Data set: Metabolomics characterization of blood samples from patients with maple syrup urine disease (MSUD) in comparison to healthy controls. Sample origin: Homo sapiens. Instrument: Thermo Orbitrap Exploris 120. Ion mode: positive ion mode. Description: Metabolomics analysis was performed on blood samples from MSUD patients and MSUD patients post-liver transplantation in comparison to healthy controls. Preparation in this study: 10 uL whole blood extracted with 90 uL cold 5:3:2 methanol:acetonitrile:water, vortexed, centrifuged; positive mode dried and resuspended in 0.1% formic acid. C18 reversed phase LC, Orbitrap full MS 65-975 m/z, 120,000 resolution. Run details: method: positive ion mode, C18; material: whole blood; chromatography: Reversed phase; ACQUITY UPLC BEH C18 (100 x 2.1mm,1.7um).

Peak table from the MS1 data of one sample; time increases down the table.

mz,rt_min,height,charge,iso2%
103.5609,7.51,3.8e7,-,-
73.5323,7.52,7.6e7,-,-
110.0089,7.52,4.7e7,-,-
94.0455,7.53,6.0e8,-,-
141.0064,7.53,1.9e8,1,-
187.0562,7.54,3.6e7,1,-
209.0518,7.54,1.6e7,-,-
168.0253,7.55,6.6e7,1,-
381.2510,7.55,4.9e7,1,46
193.6543,7.55,3.5e7,-,-
400.2818,7.55,2.9e7,1,49
228.0826,7.55,2.3e7,1,13
338.2088,7.55,2.0e7,1,43
316.0141,7.55,1.6e7,1,46
340.2244,7.55,1.5e7,1,47
151.0352,7.56,5.3e8,-,-
201.0638,7.56,2.4e8,1,48
182.0328,7.56,1.3e8,1,47
220.0947,7.56,1.0e8,1,50
162.0345,7.56,6.4e7,1,10
267.9829,7.56,4.6e7,1,15
178.0478,7.56,4.2e7,1,45
142.0072,7.56,2.6e7,-,-
419.9654,7.56,2.2e7,1,63
161.0377,7.56,1.6e7,-,-
296.9832,7.56,1.5e7,1,63
400.9344,7.56,1.4e7,-,-
282.9758,7.56,1.4e7,-,-
183.0334,7.56,1.4e7,-,-
94.0455,7.56,6.8e8,-,-
82.5377,7.56,3.3e8,1,-
141.0064,7.56,2.1e8,1,48
263.9886,7.56,1.5e8,1,93
73.5323,7.56,1.3e8,1,-
244.9577,7.56,1.0e8,1,88
283.0194,7.56,5.4e7,1,86
287.0137,7.56,1.7e7,-,-
236.9260,7.56,1.5e7,1,42
82.0143,7.57,4.9e7,-,-
159.0169,7.57,3.7e7,1,52
248.9521,7.57,3.0e7,-,-
255.9568,7.57,1.9e7,1,47
117.9906,7.57,1.7e7,1,37
160.0373,7.58,1.4e8,1,-
110.0089,7.58,1.2e8,-,-
124.0412,7.58,3.2e7,1,-
99.9802,7.58,2.2e7,1,42
254.9863,7.60,1.3e8,1,62
274.0172,7.60,1.7e8,1,53
293.0481,7.60,5.2e7,1,63
230.1234,7.60,4.9e7,-,-
192.0616,7.60,2.4e7,-,-
184.1181,7.60,1.8e7,-,-
95.5459,7.60,1.8e7,-,-
278.0117,7.60,1.8e7,-,-
198.0847,7.60,1.4e7,-,-
123.0404,7.61,3.8e8,1,15
73.5323,7.61,2.8e8,1,-
142.0712,7.61,2.4e8,1,17
94.5458,7.61,1.5e8,-,-
183.0977,7.61,1.1e8,1,15
82.0143,7.61,9.0e7,-,-
211.0925,7.61,8.0e7,1,16
140.0556,7.61,7.7e7,-,-
157.0583,7.61,4.0e7,1,14
161.1021,7.61,2.7e7,-,-
159.0865,7.61,2.6e7,-,-
151.0351,7.62,1.3e9,1,14
170.0661,7.62,9.9e8,1,15
82.5375,7.62,7.9e8,-,-
110.0089,7.62,2.0e8,1,14
95.0442,7.62,2.0e8,-,-
189.0970,7.62,1.3e8,1,14
83.5363,7.62,1.2e8,-,-
83.0379,7.62,1.0e8,-,-
171.0663,7.62,9.9e7,1,10
138.0273,7.62,5.3e7,-,-
129.0396,7.62,3.9e7,1,14
91.5428,7.62,3.6e7,-,-
143.0720,7.62,3.4e7,1,7
243.0195,7.62,3.0e7,1,30
103.0507,7.62,2.7e7,-,-
165.0872,7.62,2.6e7,1,12
139.5272,7.62,2.2e7,-,-
104.0609,7.62,1.9e7,-,-
190.0976,7.62,1.4e7,-,-
94.0455,7.63,1.2e9,-,-
284.0461,7.63,4.6e8,1,26
265.0152,7.63,3.0e8,1,27
303.0770,7.63,1.5e8,1,27
152.0359,7.63,1.5e8,1,8
94.5471,7.63,7.7e7,-,-
223.9887,7.63,7.6e7,1,27
241.9992,7.63,7.2e7,1,31
202.1286,7.63,6.2e7,1,-
188.0766,7.63,4.6e7,1,15
261.0302,7.63,4.2e7,1,26
169.0457,7.63,4.1e7,1,-
74.0327,7.63,3.5e7,-,-
160.0817,7.63,3.0e7,1,17
111.0097,7.63,2.6e7,1,-
200.1129,7.63,1.8e7,1,15
309.9739,7.63,1.5e7,-,-
82.5376,7.63,7.4e8,1,-
103.5609,7.63,1.6e8,-,-
128.0193,7.63,8.5e7,1,13
74.5311,7.63,4.0e7,-,-
164.0667,7.63,3.8e7,-,-
104.5596,7.63,2.5e7,-,-
74.0340,7.63,2.1e7,-,-
182.9627,7.63,1.6e7,1,27
168.0504,7.63,1.4e7,-,-
100.0247,7.64,2.7e7,-,-
141.0508,7.64,2.0e7,-,-
84.0812,7.65,1.4e8,-,-
104.0614,7.65,1.6e7,-,-
82.5376,7.66,6.1e8,1,-
123.0405,7.66,2.9e8,-,-
350.2533,7.66,1.4e7,1,15
73.5323,7.66,2.2e8,1,-
111.0204,7.67,1.8e7,-,-
84.0812,7.68,2.0e8,-,-
125.9863,7.68,1.5e7,-,-
128.0193,7.70,5.7e7,-,-
124.0415,7.70,2.9e7,-,-
82.5376,7.70,3.6e8,-,-
167.0127,7.70,1.8e7,-,-
85.0846,7.71,1.6e7,-,-
84.0812,7.76,2.6e8,-,-
82.5376,7.78,2.2e8,-,-
110.0089,7.78,5.4e7,-,-
84.0812,7.79,2.6e8,-,-
84.0812,7.81,2.7e8,-,-
100.0247,7.81,2.2e7,-,-
128.0193,7.82,5.2e7,-,-
121.1224,7.82,2.0e7,-,-
95.0442,7.83,4.2e7,-,-
128.0193,7.84,5.4e7,-,-
80.0500,7.86,2.9e7,-,-
82.0143,7.89,1.9e7,-,-
84.0812,7.90,2.6e8,-,-
128.0193,7.94,4.8e7,-,-
84.0812,7.94,2.5e8,-,-
121.1224,7.95,2.5e7,-,-
128.0193,7.97,3.9e7,-,-
